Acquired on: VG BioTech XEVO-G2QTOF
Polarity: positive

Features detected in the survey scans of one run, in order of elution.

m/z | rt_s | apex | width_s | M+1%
762.488 | 670 | 6.5e2 | 2 | 40
780.493 | 670 | 5.2e2 | 1 | -
130.160 | 670 | 4.6e2 | 5 | -
600.438 | 670 | 8.8e2 | 1 | -
171.147 | 670 | 6.3e2 | 1 | -
526.428 | 670 | 5.7e2 | 1 | -
717.428 | 670 | 4.6e2 | 1 | -
797.526 | 670 | 3.5e2 | 1 | -
822.524 | 671 | 3.4e2 | 1 | -
554.461 | 671 | 4.7e2 | 2 | -
88.077 | 671 | 3.9e2 | 1 | -
570.465 | 671 | 3.5e2 | 2 | -
643.403 | 671 | 4.9e2 | 1 | 36
624.274 | 671 | 7.2e2 | 1 | -
614.481 | 671 | 3.5e2 | 2 | -
669.262 | 671 | 8.1e2 | 2 | -
1240.524 | 671 | 5.5e2 | 2 | -
315.190 | 671 | 3.5e2 | 1 | -
669.250 | 671 | 6.8e2 | 1 | 36
279.098 | 671 | 5.5e2 | 1 | -
670.273 | 671 | 5.2e2 | 1 | -
653.258 | 672 | 6.5e2 | 1 | -
652.245 | 672 | 3.7e2 | 1 | -
341.217 | 672 | 3.6e2 | 1 | -
482.409 | 672 | 4.6e2 | 1 | -
421.349 | 672 | 4.2e2 | 1 | -
665.268 | 672 | 3.7e2 | 1 | -
637.262 | 672 | 4.9e2 | 0 | -
422.383 | 672 | 6.9e2 | 3 | -
382.319 | 672 | 3.7e2 | 1 | -
510.446 | 672 | 3.7e2 | 1 | -
438.380 | 673 | 3.8e2 | 1 | -
190.954 | 673 | 4.7e2 | 1 | -
1244.546 | 673 | 3.9e2 | 1 | -
251.187 | 673 | 6.2e2 | 2 | -
482.403 | 673 | 3.6e2 | 1 | -
831.469 | 674 | 5.3e2 | 2 | -
103.956 | 674 | 3.5e2 | 2 | -
895.595 | 674 | 7.4e2 | 2 | -
616.398 | 674 | 6.5e2 | 1 | -
381.234 | 674 | 5.4e2 | 1 | -
641.301 | 674 | 4.4e2 | 2 | -
812.536 | 674 | 7.2e2 | 2 | -
600.405 | 674 | 6.8e2 | 2 | -
207.157 | 674 | 5.6e2 | 1 | -
615.388 | 674 | 5.6e2 | 1 | -
815.509 | 674 | 4.9e2 | 1 | -
182.193 | 674 | 4.7e2 | 1 | -
772.489 | 674 | 3.9e2 | 2 | -
601.437 | 674 | 3.5e2 | 1 | -
631.459 | 674 | 3.4e2 | 1 | -
868.536 | 674 | 5.2e2 | 2 | -
824.553 | 674 | 3.7e2 | 3 | -
785.494 | 674 | 3.6e2 | 2 | -
812.509 | 675 | 6.0e2 | 1 | 41
307.226 | 675 | 5.4e2 | 2 | -
510.439 | 675 | 5.0e2 | 1 | -
307.230 | 675 | 4.2e2 | 1 | -
784.487 | 675 | 4.0e2 | 3 | -
256.266 | 675 | 4.0e2 | 1 | -
187.128 | 675 | 3.7e2 | 4 | -
284.285 | 675 | 3.7e2 | 2 | -
113.108 | 675 | 3.5e2 | 1 | -
149.932 | 675 | 4.2e2 | 2 | -
422.389 | 675 | 3.7e2 | 1 | -
613.456 | 675 | 3.6e2 | 2 | -
382.315 | 675 | 4.3e2 | 2 | -
536.166 | 675 | 5.9e2 | 1 | -
207.158 | 676 | 5.9e2 | 2 | -
130.160 | 676 | 4.0e2 | 2 | -
382.319 | 676 | 3.6e2 | 1 | -
422.383 | 676 | 4.0e2 | 1 | -
273.170 | 676 | 3.5e2 | 3 | -
315.196 | 676 | 4.2e2 | 3 | -
279.097 | 676 | 6.9e2 | 1 | -
341.211 | 676 | 3.8e2 | 3 | -
181.117 | 676 | 3.4e2 | 1 | -
894.573 | 676 | 4.7e2 | 2 | -
283.284 | 676 | 6.9e2 | 2 | -
661.410 | 676 | 4.7e2 | 1 | -
407.263 | 676 | 3.4e2 | 1 | -
139.124 | 676 | 7.6e2 | 3 | -
270.277 | 676 | 4.3e2 | 1 | -
810.545 | 677 | 5.8e2 | 3 | 50
815.488 | 677 | 4.6e2 | 2 | 52
581.411 | 677 | 3.7e2 | 1 | -
103.133 | 677 | 5.1e2 | 1 | -
623.272 | 677 | 4.4e2 | 1 | -
181.122 | 677 | 4.4e2 | 2 | -
279.094 | 677 | 8.0e2 | 9 | 15
252.216 | 677 | 5.2e2 | 1 | -
893.595 | 677 | 3.4e2 | 1 | -
207.161 | 677 | 5.8e2 | 1 | -
893.581 | 677 | 4.7e2 | 2 | -
229.140 | 678 | 3.7e2 | 1 | -
382.316 | 678 | 4.0e2 | 2 | 25
251.186 | 678 | 6.7e2 | 6 | -
838.583 | 678 | 4.0e2 | 1 | -
283.281 | 678 | 3.7e2 | 1 | -
271.275 | 679 | 7.3e2 | 1 | -
593.267 | 679 | 6.7e2 | 1 | -
182.191 | 679 | 4.6e2 | 6 | -
593.284 | 679 | 4.0e2 | 1 | -
669.297 | 679 | 5.8e2 | 1 | -
271.277 | 679 | 7.6e2 | 1 | -
207.160 | 679 | 6.6e2 | 5 | -
146.982 | 679 | 8.0e2 | 1 | -
510.432 | 679 | 4.1e2 | 1 | -
130.160 | 679 | 4.1e2 | 1 | -
382.319 | 679 | 5.8e2 | 1 | -
669.294 | 680 | 7.6e2 | 2 | -
638.272 | 680 | 3.6e2 | 1 | -
510.443 | 680 | 4.4e2 | 1 | 26
466.405 | 680 | 3.6e2 | 1 | -
637.268 | 680 | 8.3e2 | 2 | -
279.095 | 680 | 8.1e2 | 2 | -
341.212 | 680 | 3.7e2 | 1 | -
149.026 | 681 | 3.6e2 | 1 | -
593.274 | 681 | 5.5e2 | 1 | -
616.408 | 681 | 5.8e2 | 2 | 41
229.141 | 681 | 5.0e2 | 1 | 17
190.958 | 681 | 5.1e2 | 6 | -
467.277 | 681 | 4.6e2 | 1 | 50
315.193 | 681 | 5.5e2 | 2 | -
130.160 | 681 | 4.7e2 | 3 | -
407.260 | 681 | 4.4e2 | 1 | -
422.383 | 681 | 3.6e2 | 2 | -
270.280 | 681 | 4.0e2 | 1 | -
381.232 | 682 | 6.7e2 | 1 | -
451.286 | 682 | 6.3e2 | 2 | -
341.210 | 682 | 4.9e2 | 2 | -
309.225 | 682 | 3.6e2 | 1 | -
382.320 | 682 | 4.6e2 | 1 | -
661.399 | 682 | 5.9e2 | 1 | -
480.280 | 682 | 4.4e2 | 2 | -
85.077 | 682 | 5.2e2 | 1 | -
315.198 | 682 | 3.8e2 | 1 | -
147.932 | 682 | 5.7e2 | 10 | -
174.128 | 682 | 4.3e2 | 1 | -
151.096 | 683 | 3.6e2 | 1 | -
182.195 | 683 | 4.9e2 | 1 | -
181.121 | 683 | 4.1e2 | 1 | -
229.139 | 683 | 4.2e2 | 1 | -
171.150 | 683 | 6.5e2 | 1 | -
273.167 | 683 | 5.1e2 | 2 | -
620.261 | 684 | 6.2e2 | 2 | -
382.314 | 684 | 4.2e2 | 5 | -
251.186 | 684 | 8.2e2 | 3 | -
385.349 | 684 | 7.8e2 | 1 | -
406.329 | 684 | 6.7e2 | 4 | 41
139.122 | 684 | 4.8e2 | 1 | -
429.406 | 684 | 6.2e2 | 4 | 26
484.412 | 684 | 4.7e2 | 2 | -
422.296 | 684 | 5.0e2 | 1 | -
171.149 | 684 | 4.9e2 | 1 | -
422.304 | 685 | 4.4e2 | 1 | -
113.108 | 685 | 3.6e2 | 1 | -
170.095 | 685 | 6.4e2 | 5 | -
510.434 | 685 | 3.4e2 | 1 | -
622.270 | 685 | 4.4e2 | 1 | -
149.931 | 685 | 6.1e2 | 7 | -
102.090 | 685 | 4.7e2 | 2 | -
621.258 | 685 | 4.6e2 | 2 | -
622.261 | 685 | 4.1e2 | 2 | -
866.588 | 685 | 3.8e2 | 1 | -
139.124 | 685 | 5.6e2 | 5 | -
88.076 | 685 | 4.2e2 | 2 | -
149.024 | 685 | 3.6e2 | 2 | -
103.131 | 687 | 5.1e2 | 3 | -
407.258 | 687 | 4.4e2 | 3 | -
111.020 | 687 | 3.9e2 | 2 | -
623.286 | 687 | 8.7e2 | 3 | 28
661.412 | 687 | 6.4e2 | 1 | -
171.151 | 687 | 5.7e2 | 4 | -
252.220 | 687 | 3.6e2 | 1 | -
385.346 | 687 | 3.5e2 | 2 | -
181.122 | 687 | 6.5e2 | 3 | -
616.401 | 687 | 4.4e2 | 3 | -
315.198 | 687 | 6.2e2 | 3 | 36
422.382 | 688 | 3.8e2 | 1 | -
251.185 | 688 | 4.7e2 | 1 | -
190.958 | 688 | 5.1e2 | 5 | -
88.077 | 688 | 3.8e2 | 4 | -
187.129 | 688 | 4.8e2 | 1 | -
229.142 | 688 | 7.6e2 | 6 | -
621.278 | 688 | 6.7e2 | 1 | -
339.346 | 689 | 7.2e2 | 3 | -
102.092 | 689 | 4.8e2 | 1 | -
622.273 | 689 | 4.6e2 | 1 | -
600.402 | 689 | 4.4e2 | 1 | -
171.149 | 689 | 5.9e2 | 3 | -
182.192 | 689 | 4.9e2 | 3 | -
620.263 | 689 | 4.1e2 | 1 | -
170.096 | 689 | 5.2e2 | 2 | -
273.170 | 690 | 7.7e2 | 3 | -
147.932 | 690 | 5.9e2 | 4 | -
251.185 | 690 | 5.2e2 | 2 | -
174.127 | 690 | 4.6e2 | 1 | -
188.958 | 690 | 5.7e2 | 7 | -
382.317 | 690 | 5.1e2 | 2 | -
130.159 | 690 | 4.7e2 | 3 | -
158.096 | 690 | 4.1e2 | 1 | -
615.417 | 690 | 3.4e2 | 1 | -
1212.585 | 691 | 5.2e2 | 1 | -
273.166 | 691 | 5.1e2 | 1 | -
629.271 | 691 | 5.1e2 | 2 | 57
701.288 | 691 | 3.4e2 | 1 | -
645.250 | 691 | 4.5e2 | 1 | -
621.270 | 691 | 8.3e2 | 2 | -
645.237 | 691 | 3.4e2 | 1 | -
1214.470 | 691 | 4.4e2 | 1 | 61
657.278 | 691 | 4.3e2 | 1 | -
273.130 | 691 | 3.6e2 | 2 | -
1251.521 | 691 | 3.6e2 | 1 | -
696.280 | 691 | 3.5e2 | 2 | -
624.287 | 691 | 8.7e2 | 2 | -
637.270 | 691 | 7.5e2 | 3 | -
1257.566 | 691 | 6.1e2 | 1 | -
1217.586 | 691 | 6.5e2 | 1 | -
695.280 | 692 | 6.5e2 | 2 | -
1261.552 | 692 | 6.3e2 | 2 | 88
672.277 | 692 | 6.0e2 | 1 | -
653.266 | 692 | 4.0e2 | 1 | -
281.631 | 692 | 3.9e2 | 1 | -
694.288 | 692 | 8.7e2 | 2 | -
274.140 | 692 | 7.7e2 | 3 | 50
673.290 | 692 | 3.8e2 | 2 | -
667.277 | 692 | 4.6e2 | 2 | -
653.289 | 692 | 4.3e2 | 1 | -
1229.576 | 692 | 4.2e2 | 1 | -
1245.567 | 692 | 3.7e2 | 2 | 79
1246.561 | 692 | 3.5e2 | 1 | 58
1261.570 | 692 | 5.9e2 | 1 | -
638.261 | 692 | 5.2e2 | 1 | -
600.408 | 692 | 3.6e2 | 2 | -
654.272 | 692 | 4.5e2 | 2 | -
1212.542 | 692 | 5.9e2 | 1 | -
1258.564 | 692 | 5.3e2 | 2 | -
279.092 | 692 | 3.5e2 | 1 | -
567.419 | 693 | 6.3e2 | 2 | 52
338.346 | 693 | 7.3e2 | 1 | -
273.167 | 693 | 5.0e2 | 1 | -
645.232 | 693 | 4.0e2 | 1 | -
174.128 | 694 | 4.5e2 | 2 | -
599.414 | 694 | 3.9e2 | 1 | -
645.247 | 694 | 5.3e2 | 3 | -
610.309 | 694 | 6.4e2 | 1 | -
610.281 | 694 | 3.6e2 | 1 | -
629.279 | 694 | 6.0e2 | 2 | -
671.266 | 695 | 4.1e2 | 1 | -
190.956 | 695 | 5.0e2 | 1 | -
187.126 | 695 | 3.4e2 | 0 | -
88.076 | 695 | 3.7e2 | 1 | -
99.093 | 695 | 5.2e2 | 1 | -
621.277 | 695 | 4.4e2 | 4 | -
139.124 | 695 | 5.6e2 | 3 | -
606.228 | 695 | 3.5e2 | 1 | -
382.319 | 695 | 4.5e2 | 3 | -
158.097 | 695 | 4.4e2 | 1 | 17
311.315 | 696 | 5.0e2 | 2 | -
1214.598 | 696 | 3.4e2 | 1 | -
651.292 | 696 | 6.1e2 | 1 | -
645.255 | 696 | 4.0e2 | 1 | -
311.320 | 696 | 5.4e2 | 1 | -
251.187 | 696 | 6.3e2 | 4 | -
171.150 | 696 | 6.3e2 | 4 | -
182.192 | 696 | 4.5e2 | 3 | -
139.123 | 696 | 4.5e2 | 1 | -
338.345 | 696 | 7.4e2 | 3 | -
622.288 | 696 | 4.2e2 | 1 | 64
607.209 | 696 | 3.7e2 | 1 | -
190.958 | 697 | 5.4e2 | 3 | -
130.161 | 697 | 3.7e2 | 1 | -
1213.546 | 697 | 4.1e2 | 1 | -
382.315 | 697 | 5.2e2 | 1 | -
622.275 | 697 | 3.6e2 | 2 | -
279.094 | 698 | 8.3e2 | 1 | -
336.325 | 698 | 3.5e2 | 1 | -
130.159 | 698 | 3.4e2 | 1 | -
621.265 | 698 | 4.7e2 | 1 | -
139.124 | 698 | 4.9e2 | 2 | -
174.128 | 698 | 3.7e2 | 3 | -
188.959 | 698 | 6.0e2 | 10 | -
252.218 | 698 | 3.4e2 | 2 | -
149.932 | 698 | 5.4e2 | 6 | -
338.340 | 698 | 5.1e2 | 1 | -
251.192 | 699 | 4.6e2 | 1 | -
102.092 | 699 | 3.7e2 | 2 | -
621.275 | 699 | 4.1e2 | 3 | -
251.187 | 700 | 4.5e2 | 3 | -
338.349 | 700 | 4.6e2 | 2 | -
88.078 | 700 | 4.6e2 | 1 | -
171.152 | 700 | 4.1e2 | 1 | -
103.132 | 700 | 4.8e2 | 1 | -
607.229 | 700 | 4.4e2 | 1 | -
436.334 | 700 | 3.7e2 | 1 | -
182.193 | 700 | 4.5e2 | 3 | -
147.932 | 700 | 6.0e2 | 5 | -
284.297 | 701 | 3.6e2 | 3 | -
215.127 | 701 | 5.0e2 | 2 | -
139.123 | 701 | 3.7e2 | 1 | -
607.235 | 701 | 3.4e2 | 1 | -
174.128 | 702 | 5.9e2 | 1 | -
71.086 | 702 | 3.5e2 | 2 | -
182.190 | 702 | 4.5e2 | 1 | -
207.160 | 702 | 8.1e2 | 5 | -
130.160 | 702 | 5.0e2 | 1 | -
174.129 | 702 | 4.9e2 | 1 | -
102.093 | 703 | 3.9e2 | 1 | -
609.299 | 703 | 5.5e2 | 2 | -
171.152 | 703 | 6.8e2 | 1 | -
413.262 | 703 | 5.5e2 | 2 | -
158.096 | 703 | 3.5e2 | 3 | -
392.285 | 703 | 8.3e2 | 2 | -
251.186 | 703 | 4.6e2 | 1 | -
129.055 | 703 | 4.5e2 | 2 | -
372.319 | 703 | 3.5e2 | 2 | -
393.297 | 704 | 8.3e2 | 2 | -
215.128 | 704 | 6.7e2 | 1 | -
170.098 | 704 | 5.1e2 | 1 | -
171.148 | 704 | 4.8e2 | 1 | -
382.317 | 704 | 4.3e2 | 2 | -
245.118 | 704 | 3.7e2 | 3 | -
88.077 | 704 | 3.6e2 | 2 | -
139.124 | 704 | 3.8e2 | 2 | -
182.192 | 704 | 4.4e2 | 2 | -
251.183 | 704 | 5.8e2 | 1 | -
338.340 | 704 | 4.8e2 | 2 | -
252.218 | 704 | 3.8e2 | 2 | -
279.158 | 704 | 3.5e2 | 1 | -
85.078 | 704 | 5.5e2 | 1 | -
413.270 | 704 | 4.0e2 | 1 | -
149.932 | 704 | 6.7e2 | 3 | -
190.958 | 705 | 5.3e2 | 1 | -
621.270 | 705 | 3.7e2 | 1 | -
382.311 | 705 | 3.8e2 | 1 | -
103.131 | 705 | 3.8e2 | 2 | -
171.151 | 705 | 5.9e2 | 8 | -
382.318 | 705 | 4.6e2 | 0 | -
759.412 | 705 | 5.1e2 | 1 | -
187.127 | 705 | 4.2e2 | 2 | -
85.078 | 706 | 6.3e2 | 1 | -
739.481 | 706 | 4.2e2 | 1 | -
800.490 | 706 | 3.5e2 | 0 | -
609.297 | 706 | 3.8e2 | 2 | -
686.450 | 706 | 4.9e2 | 5 | -
698.444 | 706 | 4.6e2 | 1 | -
541.391 | 706 | 4.6e2 | 1 | -
766.544 | 706 | 3.9e2 | 1 | -
818.561 | 706 | 3.6e2 | 2 | -
770.491 | 706 | 7.4e2 | 2 | -
738.475 | 706 | 7.4e2 | 3 | -
726.493 | 706 | 4.7e2 | 1 | -
391.280 | 706 | 3.7e2 | 1 | -
686.438 | 707 | 5.2e2 | 1 | -
809.525 | 707 | 4.2e2 | 1 | -
720.416 | 707 | 3.5e2 | 2 | -
790.548 | 707 | 7.8e2 | 2 | 48
831.575 | 707 | 6.6e2 | 3 | 48
567.445 | 707 | 5.9e2 | 2 | -
747.509 | 707 | 5.2e2 | 2 | -
847.563 | 707 | 5.2e2 | 2 | -
820.592 | 707 | 4.5e2 | 2 | -
809.545 | 707 | 4.1e2 | 1 | -
765.477 | 707 | 3.5e2 | 1 | -
847.578 | 707 | 4.8e2 | 0 | -
729.494 | 707 | 4.0e2 | 2 | -
747.497 | 707 | 3.7e2 | 1 | -
817.560 | 707 | 6.8e2 | 3 | -
727.479 | 707 | 3.8e2 | 1 | -
822.530 | 707 | 3.7e2 | 1 | -
501.355 | 707 | 7.1e2 | 1 | 42
606.277 | 707 | 6.0e2 | 1 | -
768.499 | 707 | 3.7e2 | 2 | -
307.227 | 707 | 8.1e2 | 2 | -
645.390 | 707 | 4.3e2 | 1 | 39
779.557 | 707 | 4.2e2 | 1 | -
822.540 | 707 | 3.8e2 | 1 | -
726.470 | 707 | 6.0e2 | 2 | -
703.441 | 707 | 3.5e2 | 3 | -
567.434 | 707 | 5.8e2 | 1 | -
768.488 | 707 | 5.6e2 | 1 | -
645.404 | 707 | 4.0e2 | 2 | -
808.506 | 708 | 4.0e2 | 1 | -
767.496 | 708 | 3.7e2 | 2 | -
726.479 | 708 | 6.7e2 | 1 | -
541.389 | 708 | 5.6e2 | 1 | 38
767.516 | 708 | 4.8e2 | 3 | -
779.548 | 708 | 4.6e2 | 1 | -
698.465 | 708 | 3.5e2 | 1 | 66
831.590 | 708 | 5.8e2 | 1 | -
587.446 | 708 | 5.3e2 | 1 | -
685.432 | 708 | 5.2e2 | 2 | -
765.514 | 708 | 5.1e2 | 1 | -
338.345 | 708 | 4.4e2 | 4 | -
605.371 | 708 | 4.1e2 | 2 | -
726.491 | 708 | 4.1e2 | 2 | -
461.332 | 708 | 6.8e2 | 1 | -
188.959 | 708 | 3.9e2 | 3 | -
770.493 | 708 | 6.6e2 | 1 | -
